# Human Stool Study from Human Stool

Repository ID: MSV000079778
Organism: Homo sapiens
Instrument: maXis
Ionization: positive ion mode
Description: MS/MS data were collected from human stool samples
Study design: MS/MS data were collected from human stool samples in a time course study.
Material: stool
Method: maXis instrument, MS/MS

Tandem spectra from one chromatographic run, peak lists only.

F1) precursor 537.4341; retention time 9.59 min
114.094|999
259.169|896
160.100|273
217.157|271
392.357|252
260.173|163
213.163|136
115.096|130
303.270|79
393.358|70
140.070|65
132.111|64
123.119|61
131.087|61

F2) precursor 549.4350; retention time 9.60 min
273.184|999
128.109|862
114.095|667
115.098|203
174.113|201
274.186|179
160.099|156
271.171|153
227.177|149
229.158|146
203.185|143
547.375|139
275.163|128
183.114|118

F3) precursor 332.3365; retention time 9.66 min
240.271|999
332.336|900
91.058|287
131.091|180
92.058|148
241.277|136
119.087|134
161.102|117
133.106|110
169.102|103
143.088|101
93.074|100
111.085|93
135.117|81

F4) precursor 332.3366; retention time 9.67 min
240.272|999
332.337|783
241.276|236
91.058|235
113.063|156
107.089|143
327.185|132
119.087|126
133.105|119
105.075|117
131.085|116
147.119|107
146.107|105
183.119|103

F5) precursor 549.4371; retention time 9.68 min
128.109|999
273.183|899
271.168|665
406.375|501
114.096|453
229.157|286
158.084|274
116.075|262
174.116|225
202.104|223
129.114|177
143.116|166
293.214|158
274.189|155

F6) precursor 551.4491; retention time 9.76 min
128.110|999
273.185|919
406.374|209
129.111|186
160.099|169
231.175|160
274.188|134
227.177|134
114.094|126
407.378|108
174.117|72
159.122|57
345.171|51
217.120|50

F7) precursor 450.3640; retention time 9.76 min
174.115|999
128.110|456
146.119|159
280.306|104
175.115|101
298.315|91
119.088|79
147.122|70
391.252|62
172.063|59
118.054|51
129.112|45
177.097|45
199.114|43

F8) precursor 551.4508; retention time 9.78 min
273.184|999
128.109|604
406.374|179
114.094|176
274.188|145
231.174|144
160.098|122
271.167|116
407.375|84
227.180|72
129.111|70
273.149|70
118.089|61
303.266|59

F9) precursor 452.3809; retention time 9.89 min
174.115|999
128.111|580
118.053|130
146.120|104
280.309|102
391.258|92
177.096|83
129.113|79
121.103|68
217.122|64
137.139|61
155.013|57
128.135|51
331.233|51

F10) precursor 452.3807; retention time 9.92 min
174.116|999
128.110|576
146.120|194
118.054|100
391.252|96
129.110|66
155.012|62
175.118|59
135.122|59
406.379|54
121.105|43
121.071|39
235.177|35
189.166|34

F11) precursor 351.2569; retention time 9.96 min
349.241|999
149.030|854
165.127|669
257.144|558
218.042|491
125.089|446
167.103|429
223.114|413
98.980|402
107.056|402
261.234|396
333.175|396
264.201|374
45.958|368

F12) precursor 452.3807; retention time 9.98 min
174.115|999
128.109|578
146.121|138
118.052|91
175.117|76
155.014|61
129.112|51
406.374|51

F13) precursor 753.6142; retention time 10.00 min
359.300|999
360.303|298
341.289|184
149.135|155
195.141|138
323.278|125
163.151|109
249.190|94
177.166|91
135.120|89
263.204|80
209.156|77
245.230|76
342.291|62

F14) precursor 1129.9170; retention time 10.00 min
359.300|999
360.304|267
341.289|147
323.278|46
177.168|39
263.205|38
342.291|38
195.141|38
209.157|38
361.307|37
149.135|32
245.229|31
249.188|31

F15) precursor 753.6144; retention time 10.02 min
359.300|999
360.303|252
341.288|194
149.135|152
163.151|133
323.277|132
249.188|131
195.141|131
135.119|103
263.204|97
177.166|84
209.156|82
181.125|62
223.172|58

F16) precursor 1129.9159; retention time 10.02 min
359.300|999
360.303|240
341.289|135
323.279|56
361.306|42
149.134|41
237.189|38
342.291|36
195.140|34
177.167|33
169.126|30
223.172|30

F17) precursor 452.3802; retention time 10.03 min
174.115|999
128.110|614
146.120|127
118.053|105
175.116|84
129.114|50
391.252|45
406.372|33
452.378|31
147.120|31

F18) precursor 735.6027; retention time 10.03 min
359.301|999
323.277|458
360.302|232
341.289|195
135.117|184
263.206|142
163.150|134
249.188|123
149.135|109
209.156|104
95.088|97
342.293|94
177.167|87
167.111|85

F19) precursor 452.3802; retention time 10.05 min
174.115|999
128.109|663
146.121|136
175.120|102
118.054|95
129.113|72
151.080|54
155.014|52
391.246|48
100.114|46
406.371|40
176.116|39
280.299|32

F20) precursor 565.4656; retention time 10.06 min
128.110|999
287.202|844
174.114|334
359.300|319
245.189|175
288.204|160
195.140|145
149.137|116
323.274|114
406.374|114
287.160|103
165.091|100
341.287|100
241.197|99

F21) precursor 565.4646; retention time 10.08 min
128.109|999
287.200|638
359.300|303
245.190|271
406.370|219
174.115|213
195.142|145
288.203|140
407.376|125
129.112|112
341.290|101
149.134|98
177.167|92
135.120|88

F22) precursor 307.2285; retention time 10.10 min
149.099|999
137.063|654
135.121|425
105.071|352
151.076|237
159.118|204
123.119|197
157.103|191
109.104|184
175.155|184
287.231|184
163.117|177
121.105|169
119.086|163

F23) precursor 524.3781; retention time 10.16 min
184.077|999
104.109|250
524.378|181
341.312|119
125.001|65
506.368|59
114.097|55
185.077|49
166.066|47
156.083|41
128.112|37
155.011|36
98.986|34

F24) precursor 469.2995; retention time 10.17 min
155.012|999
98.987|285
173.022|161
229.056|144
217.123|115
156.018|98
192.070|97
369.320|71
95.089|69
149.098|69
151.082|65
190.100|62
139.994|61
266.250|57

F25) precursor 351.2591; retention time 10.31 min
351.257|999
98.977|114
95.090|102
109.102|85
107.087|75
244.040|68
247.186|61
179.066|61
140.994|60
189.076|60
179.037|59
215.152|58
303.169|57
211.060|56

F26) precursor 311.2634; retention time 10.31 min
95.088|999
135.119|707
109.104|706
121.104|585
93.073|390
107.089|354
123.120|222
149.135|204
110.107|172
233.231|133
91.058|114
191.181|108
163.153|104
105.073|96

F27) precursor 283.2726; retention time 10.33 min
135.120|999
107.088|812
121.104|714
149.136|690
163.151|483
95.088|397
97.068|390
109.104|363
93.073|347
111.083|334
153.130|287
125.098|265
139.115|248
97.104|233

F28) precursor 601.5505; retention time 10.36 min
265.259|999
247.247|887
283.271|833
284.272|298
266.261|257
149.136|236
153.131|227
135.120|225
163.151|220
139.115|214
167.146|207
177.167|176
248.250|168
181.162|168

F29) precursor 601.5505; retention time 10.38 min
265.259|999
283.270|859
247.248|812
284.272|247
266.261|224
149.136|223
163.152|203
135.120|201
153.131|192
139.115|185
167.147|180
177.167|167
181.162|158
195.178|148

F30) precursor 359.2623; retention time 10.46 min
359.258|999
135.120|344
163.153|322
119.088|318
321.218|318
139.111|303
97.104|290
177.165|274
357.234|267
185.156|257
107.091|236
265.256|227
95.088|214
153.134|212

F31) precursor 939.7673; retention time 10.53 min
639.497|999
640.500|383
357.236|367
339.225|148
637.481|136
375.246|131
641.502|105
358.239|68
638.482|64
355.220|49
340.229|42
376.255|38
373.229|36

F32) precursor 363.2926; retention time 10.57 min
363.291|999
339.223|351
268.300|164
265.253|157
321.212|154
234.140|136
361.380|126
303.204|116
284.278|112
327.130|112
206.182|111
322.211|108
361.328|108
241.271|104

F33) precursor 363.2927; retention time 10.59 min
363.294|999
321.214|352
339.225|276
323.251|161
247.243|151
361.374|139
165.157|136
268.298|136
135.122|133
187.069|126
165.095|121
269.307|121
303.207|120
139.008|109

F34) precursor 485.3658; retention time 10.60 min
485.368|999
208.101|477
162.093|290
321.282|191
144.085|122
383.334|99
231.140|89
322.281|87
339.228|71
209.102|70
98.979|66
145.086|60
105.074|53
483.360|51

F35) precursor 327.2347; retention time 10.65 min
327.234|999
121.103|140
95.089|127
97.068|127
135.119|102
265.262|100
282.287|74
169.202|71
136.124|67
109.106|66
129.082|66
110.111|64
111.085|63
123.116|63

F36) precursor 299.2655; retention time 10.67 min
141.130|999
123.120|613
109.104|583
95.088|499
107.089|383
133.104|366
147.119|291
119.088|234
105.072|224
161.135|221
245.230|218
235.245|206
253.256|199
169.161|198

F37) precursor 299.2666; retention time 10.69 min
141.130|999
109.104|711
123.120|655
107.088|577
95.089|519
133.104|395
119.089|311
105.073|310
147.119|287
161.135|229
121.104|181
169.161|178
245.229|165
253.256|163

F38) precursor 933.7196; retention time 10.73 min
635.465|999
636.469|441
355.220|271
373.231|126
337.210|124
637.471|91
356.224|47

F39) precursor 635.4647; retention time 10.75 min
321.244|999
299.263|397
337.215|277
355.221|268
322.247|204
281.251|177
263.240|144
373.229|134
253.254|101
323.299|90
141.130|85
635.464|75
245.229|73
337.279|65

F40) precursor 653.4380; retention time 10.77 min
371.193|999
321.244|933
373.194|604
353.182|390
355.182|272
215.060|251
322.249|250
352.179|235
653.435|214
372.197|213
271.087|193
370.194|185
375.189|155
299.120|151

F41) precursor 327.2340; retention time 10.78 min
327.234|999
187.113|130
149.149|76
266.124|75
229.085|74
209.092|73
224.088|73
117.069|70
109.101|69
184.053|67
285.299|66
105.070|65
119.089|64
147.124|64

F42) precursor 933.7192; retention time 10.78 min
635.465|999
636.469|471
355.220|231
373.231|115
337.210|106
637.469|98
356.225|51

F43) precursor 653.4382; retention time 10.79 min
371.193|999
321.243|477
353.180|453
373.194|392
355.184|222
215.060|219
372.195|207
651.441|147
352.176|146
375.188|142
653.438|137
271.087|131
322.246|126
370.194|117

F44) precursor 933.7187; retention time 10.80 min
635.465|999
636.468|424
355.221|236
337.210|125
373.230|112
637.473|103
356.221|55
338.213|34

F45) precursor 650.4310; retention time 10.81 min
321.244|999
371.193|954
353.181|413
373.195|343
352.176|283
322.247|271
370.193|223
349.239|218
372.196|188
355.183|141
350.159|137
271.086|127
334.162|124
369.195|120

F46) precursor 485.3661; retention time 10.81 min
485.367|999
208.100|462
321.280|313
162.093|279
355.224|255
337.210|163
373.229|143
180.102|133
144.084|127
356.224|85
160.079|77
135.117|74
324.287|73
183.116|73

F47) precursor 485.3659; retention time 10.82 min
485.366|999
355.218|679
208.099|483
337.208|368
373.231|353
162.094|350
155.015|170
144.083|153
321.278|102
163.097|97
105.072|89
133.107|89
356.224|85
322.288|85

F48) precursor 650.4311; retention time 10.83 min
321.244|999
371.192|696
353.180|386
349.238|331
352.175|222
370.194|218
372.195|213
322.247|211
650.434|149
350.159|146
373.196|144
334.163|110
351.169|109
369.192|107

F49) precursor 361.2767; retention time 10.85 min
361.275|999
141.130|340
98.979|217
355.222|177
123.119|146
321.245|122
245.231|118
356.221|114
198.127|107
254.258|90
177.122|89
264.237|83
253.253|81
95.086|80

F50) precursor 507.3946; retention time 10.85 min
355.220|999
337.209|624
198.130|596
373.229|494
356.224|404
358.267|393
189.127|321
358.769|285
339.218|207
377.237|199
107.088|166
321.276|163
409.340|157
374.232|133

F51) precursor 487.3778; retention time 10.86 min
485.366|999
355.219|976
208.099|655
373.229|630
162.095|450
144.084|373
337.215|347
209.101|261
484.349|252
356.225|245
141.129|203
338.214|183
281.254|168
322.282|147

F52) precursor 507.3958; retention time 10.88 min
355.220|999
198.129|979
337.209|665
358.265|648
373.229|620
189.125|472
358.766|397
377.243|365
374.239|266
98.979|262
356.219|217
359.273|217
149.135|210
505.352|170

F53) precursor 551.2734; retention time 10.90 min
551.273|999
523.279|450
524.280|149
495.282|124
451.255|77
508.253|64
536.249|59
423.258|48
496.284|47
525.285|31
449.234|29
436.231|28
463.221|26
535.241|25

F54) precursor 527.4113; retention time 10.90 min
198.130|999
358.268|765
189.125|674
377.241|368
358.773|365
359.268|201
98.976|162
158.996|106
358.326|95
199.136|92
207.132|91
133.088|90
321.284|73
378.251|73

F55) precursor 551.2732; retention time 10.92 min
551.273|999
523.277|359
524.279|128
495.282|125
536.247|62
451.252|58
508.250|46
423.259|44
525.283|34
496.283|27
449.240|27
450.244|25
424.264|25
537.250|24

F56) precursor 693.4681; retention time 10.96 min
361.277|999
358.266|788
353.271|651
358.769|362
391.251|327
321.245|311
371.190|308
392.255|308
198.129|267
322.247|200
370.189|181
377.241|170
189.125|167
388.194|160

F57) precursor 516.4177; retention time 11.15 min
358.265|999
198.130|866
189.123|660
358.766|441
347.276|359
176.994|336
190.124|336
98.979|298
195.009|293
395.223|293
247.065|275
342.315|260
119.088|245
241.035|237

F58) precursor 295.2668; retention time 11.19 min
113.062|999
95.052|305
95.091|175
277.256|117
109.103|82
117.983|76
118.114|74
93.087|73
227.115|71
146.113|69
204.188|69
133.105|68
233.249|67
96.058|66

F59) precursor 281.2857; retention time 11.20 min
223.125|999
149.026|972
253.140|906
95.088|438
232.129|376
216.117|345
201.091|337
109.105|313
121.105|285
195.096|216
107.085|212
218.135|211
244.128|204
215.112|197

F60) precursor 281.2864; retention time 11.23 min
253.137|999
149.024|899
223.125|701
95.087|526
216.117|526
209.110|476
232.132|469
224.129|342
203.109|288
208.103|277
107.086|274
93.070|210
229.105|208
230.133|199

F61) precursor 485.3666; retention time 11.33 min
485.365|999
208.100|586
162.093|548
144.083|311
483.372|285
321.288|163
483.321|160
205.124|156
340.349|153
161.135|148
275.218|142
256.071|127
155.011|121
153.135|118

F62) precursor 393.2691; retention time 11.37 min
393.268|999
333.243|125
121.104|32
109.105|20
334.244|19
303.183|17
319.220|16
335.254|16
125.023|15
93.069|15
285.184|15
332.775|14
199.001|13
217.039|13

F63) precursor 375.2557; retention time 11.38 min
375.253|999
293.245|195
93.074|156
317.273|156
109.101|153
95.091|143
113.063|139
123.122|133
179.146|129
323.230|128
243.214|125
173.128|107
177.002|107
346.778|102

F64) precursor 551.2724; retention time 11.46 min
551.273|999
523.271|106
133.100|83
509.261|83
202.035|80
369.336|73
533.260|68
463.232|64
524.283|64
508.248|63
510.258|62
435.225|61
407.341|60
407.227|59

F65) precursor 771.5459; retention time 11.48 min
393.266|999
401.271|775
394.269|238
402.274|211
403.283|78
395.271|41
333.244|40

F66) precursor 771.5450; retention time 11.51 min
393.266|999
401.271|708
394.269|269
402.274|227
403.281|53
395.270|38

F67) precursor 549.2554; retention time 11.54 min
549.256|999
521.259|350
522.262|163
421.239|96
546.494|90
547.497|87
493.263|86
509.263|70
449.241|67
523.269|49
461.201|47
447.226|45
524.288|44
475.218|43

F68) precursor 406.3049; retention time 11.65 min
406.306|999
117.071|411
250.090|402
181.012|384
404.276|353
209.039|339
228.871|339
311.189|330
111.080|325
137.060|325
93.074|321
151.075|321
251.028|321
150.026|316

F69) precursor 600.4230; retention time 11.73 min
221.156|999
165.094|761
352.245|748
203.145|617
145.101|586
185.133|489
157.104|471
237.152|469
233.155|411
159.119|367
303.198|359
265.196|350
143.090|326
181.121|321

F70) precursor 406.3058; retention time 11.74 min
406.305|999
135.122|177
95.089|150
161.137|144
131.003|137
205.118|132
392.174|126
242.136|124
155.002|122
146.024|117
148.075|117
235.175|117
121.101|116
198.186|114

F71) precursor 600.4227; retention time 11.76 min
221.155|999
203.144|835
303.196|805
197.136|624
237.153|614
352.242|601
119.088|487
183.117|465
161.098|450
133.103|435
185.132|418
171.117|412
195.121|412
173.133|398

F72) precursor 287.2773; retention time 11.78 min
135.119|999
191.145|760
107.088|747
161.138|596
175.156|563
285.223|541
105.073|538
227.183|508
159.123|496
123.120|470
155.084|454
135.083|445
145.102|432
119.085|416

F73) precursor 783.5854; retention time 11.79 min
401.271|999
402.274|373
405.302|254
403.278|64
406.304|48

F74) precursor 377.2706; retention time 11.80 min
113.063|999
377.267|621
219.212|401
95.089|380
121.104|347
133.101|336
95.052|248
157.104|229
131.088|225
135.118|198
109.105|196
301.255|187
139.081|183
114.065|178

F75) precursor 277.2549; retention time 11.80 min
149.025|999
142.999|215
150.026|197
151.068|190
138.142|152
121.026|147
148.979|145
105.074|134
121.104|132
135.124|131
167.111|131
137.058|124
260.126|124
166.998|122

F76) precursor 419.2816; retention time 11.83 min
419.279|999
165.093|788
149.062|547
161.136|504
257.105|456
132.850|423
229.062|408
95.088|375
105.074|370
157.019|370
307.119|365
400.015|365
199.175|351
151.160|346

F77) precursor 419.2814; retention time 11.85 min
419.279|999
165.091|246
359.257|159
133.104|150
146.981|144
337.208|142
339.307|120
145.105|119
95.086|115
309.078|113
164.086|106
147.119|105
98.061|101
150.099|98

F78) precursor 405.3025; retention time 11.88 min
405.302|999
403.285|286
151.077|62
109.101|54
337.202|46
185.081|44
137.141|42
189.127|37
338.207|37
402.290|36
138.097|35
292.221|35
237.090|33
319.206|33

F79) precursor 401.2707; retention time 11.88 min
401.272|999
175.152|273
137.102|252
135.119|219
109.103|212
163.152|198
147.118|186
123.119|180
177.167|172
149.131|161
107.089|149
169.106|147
299.231|144
177.092|142

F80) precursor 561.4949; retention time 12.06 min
561.491|999
151.150|335
279.237|306
135.114|290
123.119|273
307.264|260
543.484|250
161.131|234
165.169|228
105.071|221
335.298|219
121.103|206
543.432|196
167.146|191

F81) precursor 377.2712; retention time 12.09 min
377.272|999
113.062|119
189.008|102
140.988|99
174.994|96
199.003|93
295.268|89
225.046|85
334.164|80
303.109|77
335.159|73
169.003|62
201.031|61
335.182|61

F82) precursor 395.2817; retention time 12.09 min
321.282|999
303.272|732
107.089|428
135.120|339
121.068|298
395.277|278
105.072|271
173.135|256
119.086|223
157.023|217
285.258|217
121.104|212
133.103|197
123.081|180

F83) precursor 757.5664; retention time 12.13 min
403.286|999
377.271|857
404.289|240
378.273|222
405.293|37

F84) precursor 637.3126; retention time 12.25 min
581.248|999
525.185|404
393.089|394
637.311|367
337.027|324
582.251|318
147.118|127
526.189|107
394.093|94
583.258|74
469.123|71
338.031|60
239.050|56
327.233|54

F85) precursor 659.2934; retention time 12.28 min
659.293|999
301.145|61
335.260|53
583.254|51
381.301|47
191.177|38
159.120|31
379.270|31
348.255|27
582.248|27
299.149|26
650.950|26
331.260|25
638.316|25

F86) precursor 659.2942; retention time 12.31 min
659.294|999
301.142|102
381.302|67
335.283|63
416.773|51
309.259|51
585.256|37
464.850|35
656.393|34
358.287|33
527.193|33
374.941|32
431.328|32
640.353|32

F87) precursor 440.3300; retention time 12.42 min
440.330|999
219.177|263
189.165|238
147.116|233
158.037|228
187.005|224
138.069|222
217.195|208
191.179|169
133.104|157
176.983|157
135.117|155
201.163|151
275.098|147

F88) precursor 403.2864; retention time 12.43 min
137.062|999
403.285|392
177.092|271
163.078|139
138.065|100
191.109|95
178.098|53
113.063|52
149.099|47
151.078|47
120.083|45
121.068|41
109.065|36
192.114|35

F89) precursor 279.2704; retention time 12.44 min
149.026|999
121.030|174
279.271|145
133.100|117
109.100|85
111.095|84
150.030|77
168.181|75
93.073|74
107.090|74
135.929|73
55.990|71
81.019|70
105.067|69

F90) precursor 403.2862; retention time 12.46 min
137.061|999
403.286|306
177.093|242
138.064|119
163.078|107
178.095|78
191.106|56
125.022|52
192.115|35
149.096|33

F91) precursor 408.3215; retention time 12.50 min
408.316|999
191.113|519
149.094|405
149.134|395
116.976|381
59.070|366
205.198|357
228.194|352
113.003|347
187.035|343
161.142|333
185.006|333
261.124|333
95.088|324
